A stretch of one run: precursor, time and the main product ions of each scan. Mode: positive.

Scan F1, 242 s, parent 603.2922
365.136	100
261.109	32
366.140	26
365.190	6
262.113	5
179.071	5
363.180	4
512.943	4
361.042	4
442.283	4
568.216	4
265.118	4
367.143	4
235.122	4
299.152	4
414.269	4
481.246	4
244.150	3
368.152	3
464.269	3
535.307	3
583.163	3
592.810	3
221.078	3
335.153	3
377.691	3
401.178	3
446.655	3
531.280	3
145.064	3
163.072	3
248.180	3
379.184	3
449.172	3
478.232	3
581.268	3

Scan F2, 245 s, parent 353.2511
351.222	100
351.176	51
335.184	49
209.106	42
195.105	38
318.177	36
344.688	36
351.715	36
175.154	34
177.128	33
211.173	33
105.029	32
110.060	32
131.088	32
234.002	32
267.153	32
287.162	32
332.711	32
109.068	30
127.004	30
236.071	30
239.182	30
344.662	30
151.118	29
233.120	29
233.151	29
293.170	29
325.102	29
164.073	27
166.154	27
175.018	27
184.078	27
258.107	27
265.137	27
299.196	27
320.192	27

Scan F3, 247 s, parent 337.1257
335.185	100
335.218	80
257.245	65
276.157	65
284.204	63
128.064	60
165.090	60
241.071	60
257.979	60
299.203	60
179.111	58
273.168	58
105.034	55
203.103	55
264.998	55
293.116	55
125.095	53
243.138	53
295.162	53
317.206	53
319.196	53
163.073	50
172.120	50
245.188	50
266.200	50
293.170	50
95.084	47
123.080	47
128.001	47
137.099	47
173.092	47
275.167	47
289.184	47
292.041	47
317.132	47
321.205	37

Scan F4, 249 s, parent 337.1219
319.199	100
243.073	97
335.189	87
107.081	68
181.029	68
223.152	68
303.152	68
105.033	66
106.041	63
150.059	63
162.090	63
258.104	63
191.126	61
135.079	58
153.090	58
279.116	58
335.142	58
115.051	55
197.009	55
217.156	55
253.012	55
145.098	53
156.077	53
163.111	53
211.144	53
267.204	53
317.171	53
317.203	53
146.989	50
193.130	50
221.085	50
237.121	50
254.209	50
259.162	50
290.958	50
300.164	50

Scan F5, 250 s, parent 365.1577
323.080	100
347.143	97
205.132	91
165.089	85
347.189	82
193.146	79
346.081	79
153.082	76
332.218	76
119.085	71
185.118	71
145.100	68
211.214	68
258.107	68
93.071	65
102.053	65
166.093	65
167.071	65
279.152	65
335.175	65
336.100	65
338.093	65
355.143	65
125.095	62
224.096	62
350.240	62
191.110	59
217.185	59
225.145	59
267.158	59
273.188	59
274.191	59
311.176	59
321.195	59
109.062	56
155.114	56

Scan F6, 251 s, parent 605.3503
365.136	100
261.110	24
367.139	15
366.140	13
171.105	9
283.153	9
343.213	8
365.220	8
433.661	7
267.156	7
262.109	7
591.349	7
439.886	6
131.087	6
237.086	6
251.118	6
265.141	6
543.313	6
441.263	6
105.003	5
119.015	5
127.042	5
345.870	5
347.158	5
160.992	5
364.246	5
532.802	5
111.077	5
165.089	5
181.104	5
205.119	5
242.218	5
256.102	5
273.162	5
531.688	5
145.103	5

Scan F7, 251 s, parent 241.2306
163.076	100
105.034	43
164.077	15
223.135	7
182.055	6
127.051	6
135.116	6
162.969	6
224.142	5
113.062	5
222.097	5
225.148	5
109.097	5
208.085	5
220.104	5
147.118	5
154.011	5
171.097	5
207.133	5
222.121	5
137.090	5
153.129	5
181.195	5
205.192	5
106.039	4
223.203	4

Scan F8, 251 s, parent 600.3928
365.135	100
261.111	37
241.216	33
366.137	24
123.042	14
446.269	11
597.229	11
365.195	10
384.117	10
565.310	10
151.082	10
374.464	10
243.117	10
449.189	10
231.139	9
284.158	9
314.859	9
523.294	9
322.244	9
117.069	9
211.123	9
258.160	9
287.145	9
302.127	9
444.138	9
511.787	9
514.733	9
586.312	9
119.054	8
135.118	8
156.096	8
165.088	8
247.126	8
301.184	8
341.950	8
345.146	8

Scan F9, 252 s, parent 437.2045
377.156	100
435.272	75
435.235	51
235.131	31
317.141	22
378.162	19
435.156	16
141.095	13
119.091	12
163.109	11
175.109	11
191.109	10
223.092	10
335.171	10
141.114	9
361.171	9
97.101	9
170.089	9
209.081	9
235.092	9
315.156	9
105.073	9
233.114	9
145.062	8
187.112	8
295.155	8
317.015	8
131.090	8
189.128	8
255.088	8
339.239	8
403.210	8
421.247	8
127.074	8
222.993	8
247.179	8

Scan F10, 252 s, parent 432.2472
235.134	100
295.155	58
175.113	26
236.138	21
157.102	14
193.088	14
97.064	13
296.150	13
355.176	11
413.213	11
151.082	9
329.163	9
410.188	9
290.101	9
311.145	9
335.178	9
125.098	8
265.134	8
315.195	8
107.044	8
117.069	8
122.041	8
156.064	8
208.080	8
225.069	8
245.080	8
253.142	8
277.139	8
285.147	8
295.090	8
398.243	8
147.114	8
171.102	8
171.136	8
193.124	8
279.109	8

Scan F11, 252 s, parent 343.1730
163.075	100
105.032	34
267.161	12
123.080	10
164.075	10
305.179	9
106.035	8
209.118	8
307.189	8
251.200	8
276.110	7
311.190	7
107.048	6
252.122	6
308.213	6
141.088	6
199.131	6
252.914	6
143.086	5
144.051	5
153.997	5
179.148	5
277.179	5
293.210	5
133.108	5
144.013	5
155.116	5
191.069	5
288.160	5
290.186	5
323.091	5
123.113	5
189.128	5
200.128	5
207.133	5
283.029	5

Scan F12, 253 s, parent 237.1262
163.076	100
105.033	87
115.076	46
164.078	15
117.091	12
209.050	11
106.037	9
97.066	8
123.047	7
144.823	7
155.106	7
221.114	7
97.101	7
175.076	7
199.117	7
235.132	7
171.139	6
228.072	6
161.096	6
200.136	6
229.061	6
135.047	6
196.095	6
98.108	5
102.883	5
119.083	5
123.082	5
135.127	5
153.087	5
173.092	5
175.118	5
109.066	5
112.988	5
136.086	5
138.025	5
182.125	5

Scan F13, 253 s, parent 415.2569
227.127	100
171.102	72
125.097	45
228.132	42
189.114	31
109.067	29
172.105	27
220.772	27
317.136	27
107.085	26
252.114	26
128.981	25
191.069	25
205.083	25
235.132	25
275.140	25
141.050	24
216.128	24
323.095	24
380.263	24
259.102	23
279.154	23
306.150	23
351.215	23
135.044	22
153.060	22
237.182	22
257.131	22
301.226	22
309.047	22
397.221	22
133.101	21
137.134	21
177.049	21
179.005	21
199.142	21

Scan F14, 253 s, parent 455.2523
239.124	100
401.165	9
207.133	8
291.108	8
353.208	7
252.096	7
220.172	6
413.901	6
206.044	6
213.073	6
247.145	6
269.076	6
393.192	6
105.068	6
195.102	6
224.090	6
257.182	6
271.102	6
290.142	6
129.054	5
159.116	5
167.046	5
179.143	5
209.155	5
261.042	5
349.143	5
393.156	5
403.226	5
421.223	5
110.073	5
138.044	5
161.036	5
277.149	5
296.095	5
297.134	5
107.090	5

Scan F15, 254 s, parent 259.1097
163.072	100
164.080	70
207.139	59
225.158	52
119.015	50
256.102	50
105.038	48
215.057	48
231.106	48
145.036	46
139.073	44
240.129	44
236.099	43
151.077	39
167.146	39
180.137	39
198.015	39
120.998	37
202.102	37
196.956	35
212.148	35
257.248	35
227.167	33
257.068	33

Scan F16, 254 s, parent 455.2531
239.124	100
240.130	24
259.092	6
241.130	6
263.090	5
154.122	5
453.204	5
292.164	5
163.056	5
453.287	5
410.127	5
336.173	4
213.077	4
452.307	4
183.105	4
276.160	4
94.914	4
159.044	4
167.097	4
193.080	4
127.105	4
153.026	4
203.081	4
278.183	4
292.106	4
346.158	4
409.258	4
422.247	4
427.194	4
104.113	4
105.072	4
137.038	4
227.063	4
421.218	4
107.087	3
111.062	3

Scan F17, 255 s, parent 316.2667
149.060	100
105.034	23
150.060	16
257.174	14
106.036	11
258.184	10
207.153	7
110.882	7
219.182	7
235.171	7
279.199	7
109.103	6
95.053	6
151.068	6
213.163	6
129.074	6
173.997	6
227.067	6
259.175	6
291.138	6
155.136	5
191.000	5
200.125	5
214.119	5
233.157	5
261.180	5
172.990	5
237.136	5
267.129	5
279.156	5
144.104	5
150.101	5
185.089	5
206.030	5
223.162	5
251.045	5

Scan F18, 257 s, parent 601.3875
283.169	100
365.136	65
107.049	56
284.174	23
366.141	21
189.128	18
261.107	13
147.080	9
108.053	9
265.186	8
175.111	7
209.078	7
367.145	7
259.090	6
471.940	5
305.979	5
425.133	5
216.131	5
273.106	5
233.743	5
140.081	5
452.186	5
110.008	4
121.102	4
335.146	4
337.100	4
423.147	4
133.065	4
304.145	4
373.237	4
543.295	4
91.050	4
179.007	4
220.125	4
363.185	4
365.188	4

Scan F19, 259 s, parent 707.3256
365.137	100
705.385	28
366.146	14
363.183	13
219.138	13
295.227	12
433.239	12
147.115	11
161.099	11
367.142	11
367.216	10
606.865	10
147.086	10
467.269	10
338.108	9
430.991	9
230.203	9
345.148	9
401.184	9
542.243	9
124.081	8
221.117	8
356.711	8
362.218	8
559.294	8
163.070	8
187.101	8
220.128	8
229.130	8
343.194	8
532.054	8
107.083	8
121.100	8
203.084	8
213.108	8
267.116	8

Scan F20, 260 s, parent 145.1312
103.076	100
117.090	66
109.100	56
104.011	39
128.113	21
115.077	17
116.127	17
125.093	17
130.086	16
97.064	16
122.017	15
97.099	14
127.109	11

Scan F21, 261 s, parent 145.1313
117.089	100
103.073	91
115.076	66
109.102	53
104.077	21
124.046	20
99.120	19
122.020	19
128.954	16
97.070	16
127.113	16
104.009	12

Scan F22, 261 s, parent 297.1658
107.049	100
277.212	23
257.243	21
133.066	16
295.231	15
254.168	13
221.097	11
127.080	11
132.837	11
117.071	10
145.124	10
165.126	10
167.107	10
181.086	10
195.180	10
198.018	10
210.111	10
111.085	9
125.135	9
139.113	9
153.091	9
177.094	9
196.142	9
147.085	9
160.993	9
227.094	9
108.053	9
125.100	9
134.069	9
216.006	9
249.221	9
251.026	9
256.137	9
279.152	9
135.116	8
145.103	8

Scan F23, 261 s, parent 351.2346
349.195	100
330.105	39
183.065	36
128.059	34
221.008	34
97.101	31
207.104	31
220.031	31
333.169	31
105.034	30
121.100	30
139.006	30
215.127	30
217.112	30
269.102	30
279.156	30
315.216	30
195.134	29
206.107	29
274.198	29
255.088	27
124.966	26
225.073	26
271.128	26
285.177	26
320.719	26
336.224	26
117.073	25
122.034	25
139.113	25
149.096	25
209.069	25
214.157	25
240.087	25
277.212	25
105.048	24

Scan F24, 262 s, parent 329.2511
293.211	100
157.122	63
149.060	60
105.033	31
311.224	30
155.106	25
177.124	25
294.213	23
275.202	20
139.111	19
163.111	18
261.104	17
125.092	16
203.109	16
181.123	13
195.137	13
193.120	12
223.144	12
123.080	12
140.119	12
111.082	12
277.185	12
121.104	11
133.093	11
312.224	11
257.192	11
211.132	10
119.085	10
105.072	9
171.105	9
327.182	9
207.093	9
237.147	9
127.123	8
115.062	8
137.096	8

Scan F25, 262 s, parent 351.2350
349.198	100
332.276	63
153.068	58
227.163	58
221.140	56
179.097	48
107.083	46
280.176	46
303.993	46
348.890	46
83.872	44
127.072	44
173.121	44
183.098	44
199.114	44
210.100	44
262.132	44
102.092	42
111.079	42
141.088	42
141.168	42
210.074	42
223.094	42
198.088	40
233.078	40
273.191	40
151.094	38
175.076	38
200.153	38
245.188	38
287.209	38
293.191	38
294.107	38
315.209	38
105.070	37
203.118	37

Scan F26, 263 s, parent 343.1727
163.076	100
105.034	53
164.077	19
167.107	16
341.195	14
329.193	12
106.038	12
115.053	12
291.190	11
311.228	10
261.183	8
307.194	8
309.201	8
123.082	8
259.175	8
203.113	7
95.086	7
187.098	7
219.086	7
279.205	7
341.358	7
207.101	7
281.292	7
125.097	7
250.132	7
280.195	7
139.073	6
155.106	6
155.897	6
233.002	6
265.108	6
279.159	6
135.086	6
221.147	6
255.173	6
280.229	6

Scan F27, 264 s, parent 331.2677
149.060	100
211.133	57
293.209	30
295.228	25
193.123	22
105.034	20
150.064	19
311.222	16
294.214	15
223.137	13
151.108	13
157.085	13
194.129	13
277.221	12
313.151	12
113.102	10
313.249	10
329.165	9
171.099	9
276.068	8
195.134	8
186.121	7
212.087	7
212.141	7
236.126	7
314.248	7
259.204	7
276.193	7
299.193	7
312.180	7
111.082	7
119.087	7
133.067	7
136.111	7
164.119	7
168.062	7

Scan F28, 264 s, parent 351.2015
349.195	100
123.986	51
190.099	49
305.211	47
335.138	47
120.995	45
289.184	45
98.978	44
219.091	44
171.112	42
183.095	42
277.239	42
105.070	40
125.093	40
175.078	40
239.093	40
263.211	40
185.002	38
185.051	38
192.081	38
203.104	38
224.135	38
278.150	38
329.123	38
109.064	36
112.076	36
237.157	36
295.179	36
335.186	36
340.705	36
163.086	35
260.085	35
262.106	35
265.098	35
285.100	35
309.128	35

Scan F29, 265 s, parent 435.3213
255.232	100
237.220	27
238.224	18
256.236	16
219.210	15
433.253	15
107.085	10
433.220	8
171.136	8
318.148	7
139.108	7
149.133	7
402.153	7
121.100	7
163.060	7
129.090	6
201.004	6
183.100	6
115.058	5
124.079	5
283.163	5
185.153	5
220.214	5
97.101	5
109.066	5
127.116	5
157.128	5
95.084	5
107.013	5
123.117	5
243.157	5
321.046	5
97.027	4
167.142	4
255.135	4
339.099	4

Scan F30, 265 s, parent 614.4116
255.231	100
163.060	23
273.241	20
256.235	18
237.221	11
325.115	8
127.039	8
145.051	5
311.188	5
611.326	4
109.099	3
135.113	3
149.130	3
274.246	3
289.089	3
164.064	3
99.040	3
137.094	3
435.290	3
436.302	3
317.169	3
612.333	3
561.322	3
107.087	3
261.109	3
351.222	2
265.137	2
563.392	2
281.172	2
457.281	2
463.247	2
159.091	2
308.677	2
377.243	2
166.095	2
355.206	2

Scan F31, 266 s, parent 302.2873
266.247	100
236.236	22
267.251	17
284.258	10
264.229	8
234.221	7
237.243	7
268.255	5
246.224	5
109.102	4
248.238	4
250.230	4
249.218	4
94.067	3
107.085	3
266.171	3
123.100	3
137.097	3
219.217	3
236.175	3
261.110	3
109.066	3
184.170	3
194.120	3
228.105	3
281.149	3
106.061	3
121.098	3
154.093	3
185.124	3
253.123	3
125.060	3
127.112	3
193.075	3
201.204	3
221.076	3

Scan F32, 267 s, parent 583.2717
133.085	100
177.112	56
128.063	53
143.088	47
523.217	42
124.081	41
157.099	38
221.135	31
243.150	30
581.364	30
294.698	29
511.337	29
175.091	28
428.209	28
101.064	27
155.106	26
198.144	26
265.151	26
121.062	25
154.090	25
231.085	25
263.127	25
295.135	25
309.182	25
354.165	25
355.120	25
555.613	25
142.089	24
436.083	24
483.189	24
117.095	23
291.180	23
414.216	23
467.217	23
105.068	22
153.073	22

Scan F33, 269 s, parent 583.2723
143.086	100
581.218	54
581.354	52
581.290	51
427.661	49
181.037	48
449.243	46
550.801	46
580.355	46
127.044	44
267.157	43
125.058	41
143.106	41
221.132	40
231.175	40
273.141	40
281.142	40
349.685	40
497.201	40
523.224	40
573.270	40
322.141	38
427.246	38
168.106	36
188.068	36
307.145	36
565.239	36
145.062	35
237.022	35
254.183	35
291.161	35
341.197	35
377.228	35
397.152	35
433.301	35
153.092	33

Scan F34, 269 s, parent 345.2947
163.076	100
105.033	60
164.077	38
226.216	35
155.106	14
106.036	13
166.099	13
341.245	12
109.066	11
125.060	10
131.090	10
233.108	10
215.109	10
247.091	10
109.101	10
136.086	10
191.134	10
242.100	10
267.057	10
276.210	10
312.240	10
211.144	9
269.187	9
281.212	9
312.187	9
331.693	9
193.039	9
198.054	9
199.173	9
208.087	9
282.080	9
289.133	9
307.187	9
112.072	8
153.124	8
161.081	8

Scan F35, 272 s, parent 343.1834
163.075	100
105.033	58
164.077	13
209.114	10
107.088	8
187.033	7
244.122	7
179.012	7
106.038	7
264.151	7
153.091	6
195.049	6
253.195	6
128.057	6
248.180	6
111.083	6
121.103	6
242.218	6
248.111	6
155.106	6
177.001	6
193.052	6
107.040	5
194.082	5
207.102	5
289.185	5
308.218	5
76.938	5
163.018	5
281.199	5
291.198	5
297.198	5
341.194	5
80.871	5
106.075	5
150.986	5

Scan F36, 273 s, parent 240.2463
163.075	100
105.032	55
183.172	16
106.037	15
164.079	12
209.087	11
109.094	10
165.170	10
186.083	10
93.073	9
117.092	9
113.100	9
201.078	9
118.080	9
147.011	9
195.047	9
205.169	9
225.148	9
237.099	9
125.095	8
176.093	8
191.096	8
210.071	8
103.004	8
123.045	8
123.084	8
149.094	8
159.003	8
181.045	8
190.091	8
95.086	8
123.124	8
163.025	8
99.041	7
104.062	7
147.081	7

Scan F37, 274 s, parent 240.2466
163.076	100
105.034	63
164.081	17
106.038	14
178.109	10
200.131	10
201.111	10
113.100	9
123.045	9
201.032	9
224.114	9
125.055	9
117.095	8
128.080	8
193.130	8
221.152	8
86.003	8
137.897	8
196.981	8
225.151	8
155.017	7
183.173	7
199.072	7
208.087	7
176.111	7
197.109	7

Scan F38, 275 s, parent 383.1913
323.145	100
351.179	55
345.242	49
302.169	40
201.067	33
237.047	31
169.129	30
231.112	30
91.062	29
121.100	29
381.182	29
127.076	27
146.106	27
178.090	27
181.082	27
331.193	27
380.238	27
149.094	26
173.011	26
271.164	26
323.077	26
367.227	26
381.228	26
263.128	25
267.181	25
293.218	25
325.147	25
329.170	25
341.079	25
111.078	24
201.130	24
203.101	24
221.120	24
324.144	24
99.045	23
123.047	23

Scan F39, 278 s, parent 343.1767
163.076	100
105.033	95
240.231	22
164.079	16
106.039	14
241.232	14
263.203	10
147.117	9
115.051	9
119.083	9
253.044	9
133.099	8
157.124	8
186.123	8
191.101	8
212.015	8
213.143	8
224.132	8
107.088	8
151.072	8
201.173	8
134.105	8
144.058	8
167.106	8
207.150	8
217.974	8
264.998	8
273.116	8
280.180	8
301.133	8
308.181	8
325.199	8
215.177	7
282.224	7
326.207	7
127.112	7

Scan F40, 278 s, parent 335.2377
149.061	100
105.035	48
150.060	45
254.120	37
154.078	35
248.111	35
293.189	35
333.201	35
195.122	34
209.066	32
271.141	32
323.109	30
123.078	29
153.023	29
172.102	29
181.163	29
317.125	29
160.089	28
117.076	27
142.079	27
163.068	27
273.237	27
279.232	27
281.189	27
333.166	27
162.128	26
198.139	26
211.092	26
222.070	26
237.191	26
259.118	26
164.106	24
177.195	24
183.133	24
209.124	24
221.156	24

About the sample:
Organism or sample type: Homo sapiens
Mass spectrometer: maXis
Preparation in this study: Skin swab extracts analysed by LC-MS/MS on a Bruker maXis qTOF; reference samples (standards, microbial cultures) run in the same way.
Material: skin swab
Data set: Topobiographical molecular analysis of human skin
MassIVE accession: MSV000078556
